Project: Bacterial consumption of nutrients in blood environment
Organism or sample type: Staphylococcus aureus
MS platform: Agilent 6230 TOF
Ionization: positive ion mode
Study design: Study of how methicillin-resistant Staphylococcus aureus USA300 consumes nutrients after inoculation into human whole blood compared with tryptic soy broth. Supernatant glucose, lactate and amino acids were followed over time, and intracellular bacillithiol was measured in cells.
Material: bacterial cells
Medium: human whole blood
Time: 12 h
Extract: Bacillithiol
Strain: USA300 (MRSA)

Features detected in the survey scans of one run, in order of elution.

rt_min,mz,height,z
1.81,429.317,1.0e4,-
1.81,520.432,9.9e3,-
1.81,794.591,9.8e3,-
1.81,738.520,7.7e3,-
1.83,724.522,3.3e4,1
1.83,762.507,1.0e4,-
1.83,457.341,8.0e3,-
1.84,189.085,3.5e4,-
1.84,276.132,3.1e4,-
1.84,349.136,3.0e4,1
1.84,391.289,2.5e4,-
1.84,421.351,1.9e4,-
1.84,97.000,1.5e4,-
1.84,447.346,1.3e4,-
1.84,57.065,8.6e3,-
1.84,244.094,8.4e3,-
1.86,447.339,1.4e4,-
1.86,778.571,1.2e4,1
1.86,502.280,8.0e3,-
1.88,752.557,3.7e4,1
1.88,742.534,3.5e4,1
1.88,723.487,1.8e4,-
1.88,150.104,1.3e4,-
1.88,392.280,8.5e3,-
1.88,556.268,8.0e3,-
1.89,171.039,3.5e4,-
1.89,768.551,3.1e4,1
1.89,278.210,2.1e4,-
1.89,86.055,2.0e4,-
1.89,129.098,1.7e4,-
1.89,256.082,1.5e4,-
1.89,258.081,1.4e4,-
1.89,515.409,1.3e4,1
1.89,108.078,9.8e3,-
1.91,471.100,4.5e4,-
1.91,455.213,4.1e4,1
1.91,411.179,4.0e4,-
1.91,144.097,2.2e4,-
1.91,218.150,2.0e4,-
1.91,89.054,1.9e4,-
